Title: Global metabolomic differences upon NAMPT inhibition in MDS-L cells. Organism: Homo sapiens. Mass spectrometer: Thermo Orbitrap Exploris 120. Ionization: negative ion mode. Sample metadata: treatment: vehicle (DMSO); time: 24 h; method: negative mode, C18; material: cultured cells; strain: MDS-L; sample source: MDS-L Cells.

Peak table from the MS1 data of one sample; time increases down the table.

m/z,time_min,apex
588.341,2.15,9.3e4
587.239,2.15,8.5e4
239.165,2.15,6.9e4
325.202,2.15,4.7e4
343.267,2.16,2.0e5
489.147,2.16,1.6e5
527.253,2.16,1.5e5
541.305,2.16,1.2e5
281.249,2.16,1.2e5
631.515,2.16,7.7e4
387.239,2.16,6.8e4
615.361,2.16,5.8e4
433.151,2.16,5.7e4
241.181,2.16,3.7e5
366.163,2.16,3.7e5
420.153,2.16,3.0e5
417.268,2.16,2.5e5
339.236,2.16,2.1e5
243.160,2.16,1.3e5
862.554,2.16,9.8e4
747.517,2.16,7.0e4
598.371,2.16,6.5e4
395.239,2.16,6.4e4
369.265,2.16,6.3e4
427.182,2.17,1.6e5
403.252,2.17,1.4e5
565.396,2.17,1.0e5
604.462,2.17,9.8e4
387.294,2.17,8.2e4
438.253,2.17,7.8e4
173.082,2.17,7.7e4
495.318,2.17,5.5e4
452.294,2.17,5.3e4
469.293,2.17,2.1e5
167.144,2.17,1.5e5
407.283,2.17,1.0e5
327.218,2.17,8.1e4
489.269,2.17,8.1e4
523.294,2.17,8.0e4
71.014,2.17,7.5e4
201.113,2.17,6.1e4
551.363,2.17,5.5e4
103.040,2.18,3.9e5
443.196,2.18,3.8e5
253.181,2.18,1.6e5
405.268,2.18,1.3e5
405.286,2.18,8.7e4
911.565,2.18,7.4e4
122.025,2.18,7.3e4
585.492,2.18,6.3e4
315.145,2.18,6.1e4
277.075,2.18,4.8e4
469.282,2.18,3.4e5
467.232,2.18,2.0e5
277.181,2.18,1.9e5
503.163,2.18,1.3e5
317.161,2.18,7.6e4
510.263,2.18,7.5e4
714.508,2.18,7.5e4
455.276,2.18,7.4e4
217.123,2.18,6.9e4
194.082,2.19,2.9e5
169.123,2.19,1.9e5
579.357,2.19,1.8e5
421.299,2.19,1.6e5
307.078,2.19,1.5e5
498.262,2.19,1.4e5
597.368,2.19,1.1e5
409.262,2.19,1.0e5
868.606,2.19,8.4e4
384.178,2.19,8.1e4
612.404,2.19,8.0e4
452.365,2.19,5.9e4
359.171,2.19,5.3e4
371.226,2.19,4.7e4
261.067,2.19,1.9e5
404.292,2.19,1.6e5
289.087,2.19,9.7e4
687.578,2.19,7.4e4
134.035,2.19,5.5e4
331.176,2.19,4.8e4
408.269,2.19,1.9e5
387.275,2.19,7.1e4
391.270,2.19,6.3e4
470.286,2.20,9.9e4
215.051,2.20,4.1e4
412.171,2.20,2.0e5
535.402,2.20,1.7e5
381.195,2.20,1.7e5
509.261,2.21,2.4e5
361.278,2.21,1.9e5
455.267,2.21,1.4e5
256.236,2.21,1.3e5
393.374,2.21,1.2e5
580.339,2.21,9.8e4
258.216,2.21,9.3e4
444.198,2.21,9.1e4
457.211,2.21,8.6e4
363.185,2.21,8.0e4
561.438,2.21,6.8e4
